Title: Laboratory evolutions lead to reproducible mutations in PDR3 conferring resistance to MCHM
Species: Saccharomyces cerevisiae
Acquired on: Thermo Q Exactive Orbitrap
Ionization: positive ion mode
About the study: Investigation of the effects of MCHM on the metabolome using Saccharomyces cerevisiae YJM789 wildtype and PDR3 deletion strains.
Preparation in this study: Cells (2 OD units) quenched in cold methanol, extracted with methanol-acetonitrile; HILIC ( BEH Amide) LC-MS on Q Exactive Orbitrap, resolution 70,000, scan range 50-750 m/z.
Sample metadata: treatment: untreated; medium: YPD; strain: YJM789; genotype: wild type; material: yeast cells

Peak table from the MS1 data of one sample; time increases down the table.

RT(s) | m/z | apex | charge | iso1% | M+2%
116 | 172.072 | 9.9e5 | - | - | -
116 | 469.241 | 9.8e5 | - | - | -
116 | 685.353 | 7.7e5 | - | - | -
116 | 110.521 | 7.0e5 | - | - | -
116 | 333.177 | 6.5e5 | - | - | -
116 | 608.302 | 6.2e5 | - | - | -
116 | 277.123 | 5.4e5 | - | - | -
116 | 590.125 | 5.0e5 | - | - | -
116 | 148.097 | 3.8e5 | - | - | -
116 | 458.225 | 3.6e5 | - | - | -
116 | 448.166 | 3.3e5 | - | - | -
116 | 386.203 | 2.3e5 | - | - | -
116 | 274.274 | 2.0e5 | - | - | -
117 | 327.167 | 2.1e6 | 1 | 18 | -
117 | 251.114 | 1.9e6 | - | - | -
117 | 372.188 | 1.7e6 | - | - | -
117 | 278.658 | 1.7e6 | - | - | -
117 | 320.145 | 1.7e6 | - | - | -
117 | 260.124 | 1.3e6 | - | - | -
117 | 357.177 | 1.3e6 | - | - | -
117 | 322.143 | 1.2e6 | - | - | -
117 | 289.151 | 1.0e6 | - | - | -
117 | 334.161 | 9.5e5 | 1 | 16 | -
117 | 83.063 | 9.1e5 | - | - | -
117 | 284.085 | 5.7e5 | - | - | -
117 | 728.394 | 5.6e5 | - | - | -
117 | 368.145 | 3.8e5 | - | - | -
117 | 674.351 | 3.4e5 | - | - | -
117 | 419.214 | 3.4e5 | - | - | -
117 | 300.201 | 2.4e5 | - | - | -
117 | 599.390 | 2.1e5 | - | - | -
117 | 433.193 | 1.9e5 | - | - | -
117 | 174.088 | 1.2e5 | - | - | -
118 | 134.058 | 2.3e6 | - | - | -
118 | 187.108 | 1.4e6 | - | - | -
118 | 381.175 | 1.1e6 | - | - | -
118 | 499.117 | 6.9e5 | - | - | -
118 | 476.235 | 5.8e5 | - | - | -
118 | 367.159 | 5.7e5 | - | - | -
118 | 70.029 | 4.8e5 | - | - | -
118 | 460.240 | 3.8e5 | - | - | -
118 | 338.102 | 3.2e5 | - | - | -
118 | 172.108 | 3.1e5 | - | - | -
118 | 127.087 | 2.5e5 | - | - | -
118 | 351.177 | 2.3e5 | - | - | -
118 | 356.076 | 1.9e5 | - | - | -
118 | 128.107 | 1.5e5 | - | - | -
119 | 215.127 | 2.1e6 | - | - | -
119 | 464.217 | 1.5e6 | - | - | -
119 | 528.278 | 1.1e6 | - | - | -
119 | 258.099 | 1.1e6 | - | - | -
119 | 155.082 | 1.1e6 | - | - | -
119 | 391.182 | 1.1e6 | - | - | -
119 | 240.052 | 9.5e5 | - | - | -
119 | 150.076 | 7.1e5 | - | - | -
119 | 360.150 | 5.3e5 | - | - | -
119 | 405.198 | 5.1e5 | - | - | -
119 | 219.538 | 4.7e5 | - | - | -
119 | 242.150 | 4.7e5 | - | - | -
119 | 452.212 | 3.9e5 | - | - | -
119 | 377.203 | 3.7e5 | - | - | -
119 | 331.209 | 2.7e5 | - | - | -
119 | 499.251 | 2.0e6 | 1 | 30 | -
119 | 304.162 | 1.8e6 | - | - | -
119 | 531.278 | 1.6e6 | - | - | -
119 | 527.283 | 1.6e6 | - | - | -
119 | 432.209 | 1.2e6 | - | - | -
119 | 683.372 | 8.9e5 | - | - | -
119 | 125.000 | 7.0e5 | - | - | -
119 | 616.294 | 6.2e5 | - | - | -
119 | 199.083 | 6.0e5 | - | - | -
119 | 444.245 | 5.7e5 | - | - | -
119 | 342.190 | 3.9e5 | - | - | -
119 | 521.234 | 3.6e5 | - | - | -
119 | 447.209 | 3.2e5 | - | - | -
119 | 559.272 | 2.6e5 | - | - | -
119 | 495.256 | 1.7e5 | - | - | -
119 | 85.068 | 1.4e5 | - | - | -
120 | 515.213 | 2.2e6 | - | - | -
120 | 465.207 | 1.3e6 | - | - | -
120 | 296.066 | 1.2e6 | - | - | -
120 | 170.045 | 1.1e6 | - | - | -
120 | 238.045 | 1.0e6 | - | - | -
120 | 574.130 | 7.6e5 | - | - | -
120 | 227.064 | 6.6e5 | - | - | -
120 | 104.107 | 6.0e5 | - | - | -
120 | 259.108 | 5.9e5 | - | - | -
120 | 196.085 | 5.9e5 | - | - | -
120 | 198.053 | 5.7e5 | - | - | -
120 | 206.080 | 5.5e5 | - | - | -
120 | 184.073 | 5.0e5 | - | - | -
120 | 270.106 | 5.0e5 | - | - | -
120 | 177.032 | 4.4e5 | - | - | -
120 | 58.066 | 3.8e5 | - | - | -
120 | 82.053 | 3.6e5 | - | - | -
120 | 417.180 | 3.6e5 | - | - | -
120 | 167.093 | 3.6e5 | - | - | -
120 | 362.156 | 3.4e5 | - | - | -
120 | 64.527 | 2.8e5 | - | - | -
120 | 457.241 | 2.8e5 | - | - | -
